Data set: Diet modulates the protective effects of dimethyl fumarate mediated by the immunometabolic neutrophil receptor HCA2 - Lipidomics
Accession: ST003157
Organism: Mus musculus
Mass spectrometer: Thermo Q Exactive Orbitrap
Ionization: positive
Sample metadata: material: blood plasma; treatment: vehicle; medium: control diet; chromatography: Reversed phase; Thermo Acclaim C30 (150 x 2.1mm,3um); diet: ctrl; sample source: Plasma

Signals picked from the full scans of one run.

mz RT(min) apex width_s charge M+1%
871.6767 18.95 8.6e6 34 1 56
1023.7384 18.95 1.7e6 25 1 71
896.7414 18.95 1.4e6 27 - -
936.7633 18.95 1.3e6 27 - -
869.7300 18.95 8.9e5 22 - -
887.6508 18.95 8.0e5 14 - -
1746.3760 18.95 5.9e5 19 - -
519.4387 18.95 4.2e5 25 - -
852.8533 18.95 2.3e5 56 - -
661.6676 18.95 2.2e5 14 - -
833.6599 18.95 1.9e5 20 - -
816.7055 18.99 1.0e7 27 1 57
821.6608 18.99 4.7e6 16 1 57
913.6662 18.99 2.6e6 16 1 66
934.7571 18.99 8.4e5 37 - -
870.7228 18.99 3.7e5 14 - -
580.9031 18.99 2.3e5 74 - -
935.7080 19.04 1.8e6 14 1 59
1216.3843 19.04 1.4e6 11 1 95
1772.3901 19.04 1.2e6 19 1 118
795.6447 19.04 1.2e6 30 1 65
859.6781 19.04 7.1e5 27 1 54
1696.3643 19.04 4.3e5 11 1 108
930.7523 19.08 4.1e6 19 1 58
854.7216 19.08 2.6e6 16 1 48
790.6893 19.08 2.4e6 27 - -
1218.3828 19.08 1.8e6 11 1 68
1352.3693 19.08 1.3e6 11 - -
909.6921 19.08 1.1e6 19 1 67
937.7674 19.08 8.1e5 27 - -
819.7152 19.08 4.1e5 22 - -
989.6960 19.13 1.2e7 11 1 60
1874.4409 19.13 8.7e6 14 1 122
1924.4555 19.13 6.7e6 11 1 132
1010.7888 19.13 4.6e6 14 1 64
904.7370 19.13 4.3e6 14 1 51
1041.7108 19.13 2.6e6 14 1 61
1869.4871 19.13 2.3e6 19 1 134
1921.5090 19.13 1.9e6 8 - -
1009.7938 19.13 1.7e6 14 - -
954.7534 19.13 1.4e6 11 1 58
1132.8849 19.13 1.4e6 19 1 73
980.7669 19.13 1.3e6 11 1 80
1177.6830 19.13 1.3e6 11 - -
671.5014 19.13 1.3e6 14 1 46
1919.5022 19.13 1.3e6 16 - -
731.6148 19.13 1.1e6 14 - -
860.7320 19.13 8.9e5 27 1 50
865.6885 19.13 7.8e5 11 - -
521.4551 19.13 6.1e5 11 - -
914.7224 19.13 6.0e5 16 - -
985.7210 19.13 5.6e5 8 1 58
1018.7819 19.17 4.8e6 27 1 72
1044.7956 19.17 2.9e6 14 1 57
1848.4231 19.17 2.3e6 16 1 144
825.6951 19.17 2.0e6 14 1 77
545.4551 19.17 1.7e6 14 1 26
735.5669 19.17 1.1e6 14 1 57
730.6112 19.17 1.0e6 16 - -
863.6499 19.17 9.9e5 14 - -
1722.3771 19.17 9.0e5 16 1 142
883.7758 19.17 7.1e5 11 - -
752.6737 19.17 4.3e5 16 - -
571.4707 19.22 5.3e6 14 1 44
1798.4091 19.22 5.1e6 14 1 126
1748.3941 19.22 4.9e6 11 1 88
1819.4713 19.22 3.1e6 16 1 115
889.6660 19.22 2.8e6 11 1 65
1698.3771 19.22 1.7e6 14 1 88
1793.4614 19.22 1.6e6 8 1 89
910.7577 19.22 1.5e6 8 - -
1719.4402 19.22 9.9e5 22 - -
1844.4702 19.22 9.2e5 16 - -
915.6690 19.22 7.7e5 22 - -
935.7604 19.22 6.8e5 24 - -
989.7982 19.22 5.4e5 27 - -
596.4741 19.22 5.2e5 19 - -
813.6825 19.22 3.5e5 42 - -
1824.4235 19.26 8.6e6 16 1 132
939.6816 19.26 8.2e6 19 1 63
1774.4075 19.26 7.6e6 11 1 132
922.7635 19.26 5.2e6 19 - -
852.7145 19.26 4.5e6 14 - -
912.7630 19.26 4.4e6 16 1 54
1724.3956 19.26 3.2e6 14 1 116
621.4860 19.26 3.1e6 22 1 54
960.7747 19.26 3.1e6 22 1 74
1769.4536 19.26 2.3e6 11 1 126
919.8519 19.26 1.9e6 16 - -
891.7045 19.26 1.1e6 14 - -
1128.6736 19.26 9.0e5 8 - -
1195.6579 19.26 7.0e5 16 - -
981.6661 19.26 6.5e5 14 - -
890.7795 19.31 4.4e6 16 1 64
886.7482 19.31 3.0e6 22 1 70
1745.4540 19.31 2.6e6 22 - -
778.6894 19.31 9.5e5 19 1 70
902.7213 19.35 7.3e6 28 - -
915.6819 19.35 7.2e6 17 1 52
1771.4674 19.35 6.2e6 11 1 102
1850.4367 19.35 5.0e6 25 1 167
1025.7542 19.35 4.5e6 11 - -
936.7758 19.35 4.5e6 11 - -
1795.4689 19.35 4.0e6 19 1 145
1845.4905 19.35 3.9e6 17 1 123
916.7938 19.35 3.8e6 27 1 52
864.7636 19.35 1.7e6 11 1 50
940.7908 19.35 9.3e5 30 - -
943.8086 19.35 6.8e5 22 - -
338.3399 19.35 3.1e5 27 - -
965.6962 19.40 1.2e7 14 1 64
1821.4852 19.40 1.2e7 11 1 115
928.7450 19.40 9.9e6 14 - -
1871.5012 19.40 9.0e6 11 1 117
880.7375 19.40 9.0e6 19 1 55
986.7900 19.40 7.5e6 11 1 64
956.7660 19.40 5.1e6 17 1 76
1017.7115 19.40 4.2e6 17 1 69
985.7928 19.40 4.2e6 11 - -
938.7783 19.40 2.4e6 27 - -
1153.6837 19.40 2.1e6 14 1 66
982.7824 19.40 2.1e6 25 1 83
946.6748 19.40 2.1e6 11 - -
885.6929 19.40 1.5e6 22 1 68
1720.4427 19.40 8.9e5 25 - -
961.7228 19.40 8.3e5 25 - -
1008.6853 19.40 8.0e5 25 - -
1034.7004 19.40 8.0e5 11 - -
835.6766 19.40 7.9e5 27 - -
925.7815 19.40 7.2e5 19 - -
942.8038 19.40 6.0e5 25 - -
830.7213 19.44 4.2e6 19 1 62
577.5176 19.44 1.2e6 28 - -
603.5326 19.44 1.2e6 41 - -
1852.4501 19.49 5.1e6 25 1 118
1015.7119 19.49 3.2e6 14 1 64
1926.4723 19.49 2.8e6 14 1 118
595.4705 19.49 2.4e6 19 1 43
1746.4593 19.49 2.3e6 22 - -
645.4859 19.49 2.3e6 11 - -
1897.5113 19.49 1.9e6 14 1 62
1901.4584 19.49 1.9e6 30 1 152
1921.5180 19.49 1.5e6 11 1 105
1751.4126 19.54 6.5e6 25 - -
369.3502 19.54 2.6e6 11 1 32
804.7059 19.54 1.5e6 27 1 55
740.6741 19.54 1.3e6 11 - -
1036.8070 19.54 1.1e6 11 - -
551.5015 19.54 6.0e5 17 - -
569.4546 19.54 5.6e5 17 - -
887.7085 19.59 5.4e6 14 1 57
766.6901 19.59 2.4e6 17 1 53
1674.3757 19.59 1.4e6 11 1 90
1789.4317 19.59 1.4e6 9 - -
711.5665 19.59 8.8e5 11 - -
706.6114 19.59 8.3e5 14 1 71
604.5354 19.59 5.8e5 14 - -
1726.4079 19.63 9.3e6 13 1 104
941.6970 19.63 9.1e6 13 1 64
911.7087 19.63 6.9e6 11 1 66
937.7231 19.63 5.9e6 11 1 64
861.6928 19.63 5.6e6 14 1 62
521.4553 19.63 4.7e6 13 1 40
797.6614 19.63 3.5e6 14 1 61
1700.3931 19.63 3.2e6 11 1 140
1129.6868 19.63 2.1e6 11 - -
1764.4252 19.63 1.7e6 11 1 106
519.4395 19.63 1.4e6 11 - -
1791.4431 19.63 1.4e6 11 - -
1738.4107 19.63 1.2e6 11 1 96
559.4704 19.63 7.7e5 25 - -
585.4860 19.63 6.2e5 11 - -
921.6967 19.68 3.7e6 11 - -
1650.3821 19.68 2.7e6 11 - -
1905.4895 19.68 1.6e6 19 - -
1899.5263 19.68 1.5e6 25 1 95
673.5177 19.68 5.2e5 17 - -
1802.4361 19.72 9.2e6 33 1 133
1676.3940 19.72 5.0e6 16 1 146
1874.5211 19.72 4.4e6 14 - -
1721.4576 19.72 4.1e6 16 1 109
1671.4398 19.72 3.5e6 11 1 155
865.6646 19.72 3.3e6 14 1 58
991.7128 19.72 3.1e6 19 1 77
545.4553 19.72 2.8e6 16 - -
964.7912 19.72 2.1e6 16 1 54
864.6946 19.72 1.5e6 8 - -
827.7120 19.77 1.1e7 16 1 59
1697.4566 19.77 9.7e6 14 1 128
891.6809 19.77 6.5e6 11 1 66
1797.4882 19.77 6.0e6 19 1 130
958.7845 19.77 4.9e6 25 1 84
871.6863 19.77 4.6e6 22 - -
954.7586 19.77 3.5e6 14 - -
844.8224 19.77 3.1e6 11 - -
1848.5036 19.77 3.0e6 30 - -
971.8916 19.77 2.2e6 16 - -
918.8107 19.77 2.0e6 11 - -
1013.8139 19.77 1.6e6 8 - -
621.4868 19.81 8.0e6 16 1 48
